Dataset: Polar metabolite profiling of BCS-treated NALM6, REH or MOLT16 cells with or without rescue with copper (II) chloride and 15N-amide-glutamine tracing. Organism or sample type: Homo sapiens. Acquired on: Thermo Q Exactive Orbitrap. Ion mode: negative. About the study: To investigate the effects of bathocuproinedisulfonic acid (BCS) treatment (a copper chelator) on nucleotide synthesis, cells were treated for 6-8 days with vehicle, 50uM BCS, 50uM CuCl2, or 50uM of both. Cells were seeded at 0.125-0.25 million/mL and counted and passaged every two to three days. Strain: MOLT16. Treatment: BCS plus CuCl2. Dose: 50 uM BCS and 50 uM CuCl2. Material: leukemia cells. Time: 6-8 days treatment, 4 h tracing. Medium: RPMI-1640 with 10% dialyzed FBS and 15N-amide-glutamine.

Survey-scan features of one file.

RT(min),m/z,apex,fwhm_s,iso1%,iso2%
9.13,229.036,1.9e5,20,-,-
9.13,262.065,1.9e5,9,-,-
9.13,389.054,1.8e5,11,-,-
9.13,278.002,1.6e5,3,-,-
9.13,333.078,1.6e5,15,-,-
9.13,303.055,1.4e5,7,-,-
9.15,387.038,8.2e5,8,-,-
9.15,449.075,7.9e5,9,11,-
9.15,264.073,3.2e5,10,-,-
9.15,386.043,1.8e5,9,-,-
9.16,838.136,2.1e6,6,-,-
9.16,124.009,1.7e6,12,-,-
9.16,197.008,7.9e5,6,-,-
9.16,145.063,7.5e5,12,-,-
9.16,461.075,3.5e5,10,-,-
9.16,441.090,3.3e5,7,-,-
9.16,367.029,3.2e5,7,-,-
9.16,432.129,3.0e5,10,-,-
9.16,551.072,2.4e5,6,-,-
9.16,405.069,2.3e5,13,-,-
9.16,432.025,2.2e5,3,-,-
9.16,233.031,2.2e5,8,-,-
9.16,519.078,2.1e5,4,-,-
9.16,265.021,2.0e5,6,-,-
9.16,391.053,1.9e5,7,-,-
9.18,217.047,1.5e6,12,-,-
9.18,379.052,1.4e6,7,7,-
9.18,72.993,4.8e5,7,-,-
9.18,454.058,3.8e5,4,-,-
9.18,467.117,3.3e5,25,-,-
9.18,390.999,2.9e5,7,-,-
9.18,309.916,2.3e5,4,-,-
9.20,300.040,5.3e5,8,-,-
9.20,372.031,1.4e5,23,-,-
9.20,203.021,1.2e6,19,-,-
9.20,367.069,1.1e6,4,-,-
9.20,350.049,5.7e5,7,-,-
9.22,454.158,1.6e5,17,21,-
9.23,253.003,1.9e6,22,-,-
9.23,351.080,1.2e6,13,-,-
9.23,365.037,7.7e5,22,-,-
9.23,440.104,5.2e5,4,-,-
9.23,364.053,5.0e5,4,-,-
9.23,373.057,4.8e5,6,-,-
9.23,265.020,4.5e5,4,-,-
9.25,332.076,1.0e6,66,-,-
9.25,570.999,9.6e5,22,-,-
9.25,390.049,6.7e5,14,-,-
9.25,608.163,5.2e5,4,-,-
9.25,302.052,5.0e5,4,-,-
9.27,231.063,1.0e6,17,5,-
9.28,83.014,1.3e6,45,-,-
9.28,549.060,1.0e6,21,-,-
9.28,407.013,8.1e5,4,-,-
9.28,393.080,6.6e5,12,-,-
9.30,389.014,1.4e6,23,-,-
9.30,353.993,2.6e5,16,19,-
9.30,357.029,2.2e5,6,-,-
9.30,376.006,1.6e5,22,-,-
9.30,572.002,1.5e5,25,-,-
9.30,393.014,1.2e6,17,-,-
9.30,374.054,6.8e5,33,11,-
9.30,293.052,6.2e5,4,-,-
9.30,359.026,6.1e5,4,-,-
9.30,274.058,6.0e5,4,-,-
9.32,608.943,1.7e5,22,-,-
9.32,375.003,1.8e6,22,-,-
9.32,143.000,1.5e6,9,-,-
9.32,571.055,6.4e5,17,-,-
9.32,550.062,5.3e5,13,-,-
9.32,369.004,4.9e5,14,-,-
9.32,397.111,4.6e5,4,-,-
9.35,406.009,2.0e6,34,-,-
9.35,175.061,1.4e6,6,-,-
9.35,354.065,1.2e6,4,-,-
9.35,607.940,8.0e5,22,-,-
9.35,341.074,7.6e5,4,-,-
9.35,392.065,7.6e5,30,-,-
9.35,234.992,7.5e5,22,-,-
9.35,293.177,6.4e5,4,-,-
9.35,382.063,6.2e5,4,-,-
9.35,303.466,5.9e5,4,-,-
9.35,496.096,4.9e5,26,-,-
9.37,229.977,1.3e6,7,-,-
9.37,409.100,1.2e6,13,-,-
9.37,333.068,6.4e5,4,-,-
9.37,275.042,5.2e5,4,-,-
9.39,517.143,1.4e5,13,27,-
9.40,131.037,1.5e6,19,-,-
9.40,310.078,5.0e5,4,-,-
9.40,350.881,4.7e5,3,-,-
9.40,445.092,4.6e5,4,-,-
9.42,361.048,1.2e6,26,-,-
9.42,359.067,1.7e5,25,-,-
9.42,565.037,1.6e5,22,-,-
9.42,437.107,1.5e5,13,-,-
9.42,351.029,1.5e5,10,-,-
9.42,379.089,1.5e5,29,-,-
9.42,131.048,2.3e6,13,-,-
9.42,157.015,1.3e6,25,-,-
9.42,117.010,9.4e5,20,-,-
9.42,349.042,8.2e5,42,-,-
9.42,293.072,6.8e5,4,-,-
9.42,265.020,5.8e5,4,-,-
9.42,363.069,5.5e5,4,-,-
9.42,341.110,4.9e5,9,-,-
9.42,534.079,4.1e5,4,-,-
9.44,359.021,1.8e5,26,-,-
9.44,373.058,1.5e5,20,-,-
9.45,170.011,2.0e6,16,-,-
9.45,143.000,1.1e6,16,-,-
9.45,88.012,9.0e5,22,-,-
9.45,303.466,7.5e5,4,-,-
9.45,174.780,6.7e5,9,-,-
9.45,431.095,5.9e5,15,-,-
9.45,423.079,4.9e5,9,-,-
9.45,276.988,4.6e5,7,-,-
9.45,346.042,3.7e5,9,-,-
9.46,335.044,3.2e5,9,-,-
9.46,503.081,2.3e5,13,-,-
9.47,327.048,1.9e6,9,12,-
9.47,272.090,1.2e6,67,-,-
9.47,437.021,7.6e5,16,10,-
9.47,73.029,7.2e5,10,-,-
9.47,273.074,5.4e5,6,-,-
9.47,375.015,5.2e5,4,-,-
9.47,384.079,4.1e5,4,-,-
9.47,543.061,3.6e5,9,-,-
9.49,242.068,1.5e5,13,-,-
9.49,351.041,1.5e6,4,-,-
9.49,130.016,8.1e5,33,-,-
9.49,337.090,7.0e5,17,9,-
9.49,265.021,5.4e5,4,-,-
9.49,472.057,4.3e5,4,-,-
9.49,381.027,3.3e5,4,-,-
9.52,255.063,6.7e5,9,6,-
9.52,254.992,6.4e5,9,-,-
9.52,535.076,5.6e5,24,-,-
9.52,155.000,5.2e5,13,-,-
9.52,459.089,4.4e5,4,-,-
9.52,441.090,4.0e5,4,-,-
9.52,391.069,3.8e5,6,-,-
9.52,504.083,3.4e5,4,-,-
9.52,322.051,3.1e5,16,-,-
9.52,447.060,3.1e5,12,-,-
9.52,323.054,2.9e5,4,-,-
9.54,461.075,7.1e5,10,10,-
9.54,292.068,1.6e6,13,-,-
9.54,278.060,8.2e5,9,-,-
9.54,262.057,4.5e5,21,-,-
9.54,291.073,3.8e5,12,-,-
9.54,322.079,3.3e5,15,-,-
9.54,355.053,2.6e5,4,-,-
9.54,490.085,2.5e5,10,-,-
9.54,314.052,2.4e5,4,-,-
9.54,521.091,2.4e5,15,-,-
9.57,321.047,2.1e6,23,-,-
9.57,359.060,8.1e5,6,-,-
9.57,394.984,5.9e5,4,-,-
9.57,219.052,4.5e5,10,-,-
9.57,324.066,4.3e5,26,-,-
9.57,235.046,3.4e5,6,-,-
9.57,295.068,3.2e5,15,-,-
9.57,407.084,2.8e5,6,-,-
9.57,229.047,2.6e5,9,-,-
9.57,335.074,2.5e5,4,-,-
9.57,421.061,2.3e5,4,-,-
9.57,376.089,2.0e5,4,-,-
9.57,381.067,2.0e5,4,-,-
9.59,247.047,1.2e6,20,5,-
9.59,347.043,9.5e5,6,-,-
9.59,335.044,8.2e5,4,-,-
9.59,175.001,7.5e5,7,-,-
9.59,468.100,5.9e5,12,-,-
9.59,128.009,5.1e5,6,-,-
9.59,389.085,4.4e5,8,-,-
9.59,477.071,4.2e5,32,-,-
9.59,309.047,3.2e5,4,-,-
9.59,346.047,2.9e5,4,-,-
9.59,407.063,2.6e5,13,-,-
9.59,281.052,2.5e5,4,-,-
9.59,334.047,2.4e5,7,-,-
9.59,398.095,2.3e5,4,-,-
9.59,259.058,2.2e5,7,-,-
9.59,248.079,2.2e5,4,-,-
9.59,313.038,2.0e5,4,-,-
9.59,488.074,1.9e5,10,-,-
9.59,278.053,1.8e5,7,-,-
9.59,336.058,1.8e5,4,-,-
9.59,556.109,1.8e5,4,-,-
9.59,410.103,1.6e5,33,-,-
9.61,390.082,1.0e6,9,40,-
9.61,344.061,6.7e5,10,-,-
9.61,317.033,6.6e5,13,-,-
9.61,100.041,6.1e5,33,-,-
9.61,389.034,5.7e5,23,-,-
9.61,283.265,4.8e5,10,-,-
9.61,387.068,4.7e5,16,-,-
9.61,293.052,4.5e5,21,-,-
9.61,73.030,3.7e5,13,-,-
